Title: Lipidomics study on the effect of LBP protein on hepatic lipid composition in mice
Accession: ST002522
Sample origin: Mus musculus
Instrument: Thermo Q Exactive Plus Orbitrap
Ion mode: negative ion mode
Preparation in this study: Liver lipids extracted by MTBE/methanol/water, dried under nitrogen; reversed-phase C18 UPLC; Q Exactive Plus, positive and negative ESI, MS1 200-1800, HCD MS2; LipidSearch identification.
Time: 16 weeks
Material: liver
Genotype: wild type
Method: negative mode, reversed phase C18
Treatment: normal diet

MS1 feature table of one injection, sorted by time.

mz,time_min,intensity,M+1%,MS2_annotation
214.0466,1.00,2.4e6,17,
225.0595,1.00,2.0e6,-,
328.1048,1.00,1.8e6,-,
211.0804,1.00,1.7e6,-,
344.1326,1.00,1.7e6,-,
351.0324,1.00,1.5e6,-,
281.0493,1.00,1.5e6,-,
335.0586,1.00,1.4e6,-,
220.0806,1.00,1.0e6,-,
202.1065,1.00,7.2e5,-,
266.0866,1.00,6.6e5,-,
633.1250,1.00,5.4e5,-,
269.0858,1.02,1.3e8,11,
431.1375,1.02,1.4e7,18,
310.1121,1.02,9.7e6,10,
263.0389,1.02,3.0e6,-,
323.0959,1.02,1.1e6,-,
271.1009,1.02,1.0e6,-,
251.9930,1.02,7.9e5,-,
219.0128,1.02,7.7e5,-,
555.0335,1.02,4.8e5,-,
371.1172,1.02,4.5e5,-,
283.1012,1.04,1.1e6,-,
515.0979,1.04,8.9e5,-,
264.0260,1.04,5.0e5,-,
499.1248,1.04,3.8e5,-,
346.1244,1.04,3.6e5,-,
395.0584,1.04,3.3e5,-,
434.9929,1.04,2.7e5,-,
201.0361,1.06,1.3e7,9,
242.1743,1.06,7.3e5,-,
257.0736,1.06,5.3e5,-,
348.8933,1.06,2.9e5,-,
324.9322,1.08,4.8e5,-,
476.8801,1.08,2.9e5,-,
408.8932,1.10,4.6e5,-,
264.9326,1.10,3.2e5,-,
560.8412,1.10,3.2e5,-,
217.0100,1.13,4.5e6,9,
392.9194,1.13,3.0e5,-,
246.0366,1.13,2.9e5,-,
644.8025,1.13,2.7e5,-,
371.2050,1.15,3.5e5,-,
532.7888,1.15,3.0e5,-,
453.2829,1.17,9.8e5,26,
464.2733,1.17,5.8e5,34,
576.8156,1.17,3.2e5,-,
273.0475,1.17,3.1e5,-,
451.2669,1.17,2.8e5,-,
420.2476,1.17,2.7e5,-,
216.0469,1.17,2.6e5,-,
364.8671,1.20,4.3e5,-,
448.8279,1.20,2.9e5,-,
492.8543,1.22,4.0e5,-,
309.1686,1.22,3.6e5,-,
424.8672,1.22,3.2e5,-,
407.2775,1.24,8.4e5,29,
265.1461,1.24,6.6e5,14,
293.1738,1.26,1.2e6,18,C17H25O4-
385.2207,1.26,5.8e5,21,
221.0104,1.26,4.4e5,-,
340.9060,1.26,3.6e5,-,
296.8801,1.26,3.5e5,-,
619.2855,1.40,3.1e6,32,LPI 20:4; C29H49O12P [M-H]-
568.2648,1.42,7.9e5,33,
544.2646,1.46,1.1e6,29,C26H43NO9P-
562.3116,1.51,3.5e5,32,LPC 18:3; C26H48NO7P [M+HCOO]-
325.1821,1.51,3.0e5,19,
621.2995,1.55,4.3e5,32,
507.2694,1.55,3.0e5,30,
612.3272,1.58,3.9e6,36,LPC 22:6; C30H50NO7P [M+HCOO]-
524.2747,1.62,4.3e6,29,LPE 22:6; C27H44NO7P [M-H]-
588.3272,1.64,6.6e6,32,LPC 20:4; C28H50NO7P [M+HCOO]-
538.3114,1.64,2.2e6,28,
656.3146,1.64,3.3e5,-,C30H52NNaO11P-
504.3063,1.66,3.7e5,27,C25H47NO7P-
564.3270,1.69,1.3e7,29,LPC 18:2; C26H50NO7P [M+HCOO]-
450.2595,1.69,6.6e5,23,LPE 16:1; C21H42NO7P [M-H]-
648.2882,1.69,5.0e5,28,
584.2363,1.69,2.9e5,28,
500.2749,1.71,7.8e6,28,
571.2854,1.71,1.4e6,28,LPI 16:0; C25H49O12P [M-H]-
632.3145,1.71,7.2e5,33,C28H52NNaO11P-
608.3536,1.71,4.7e5,31,
339.1975,1.71,3.3e5,29,
554.2986,1.71,2.9e5,26,
597.3013,1.75,8.0e5,30,LPI 18:1; C27H51O12P [M-H]-
509.2849,1.75,6.3e5,29,
217.0278,1.75,3.2e5,-,
476.2750,1.78,2.1e6,26,C23H44NO7P [M-H]-
215.0306,1.78,1.0e6,-,
483.2696,1.78,6.2e5,29,LPG 16:0; C22H45O9P [M-H]-
218.9804,1.80,8.5e5,-,
590.3433,1.82,1.0e6,34,LPC 20:3; C28H52NO7P [M+HCOO]-
377.0830,1.82,5.7e5,14,
286.9677,1.82,2.6e5,-,
316.7367,1.89,6.1e5,-,
226.7992,1.89,5.3e5,-,
676.3013,2.05,1.0e6,29,
608.3147,2.07,3.4e6,30,
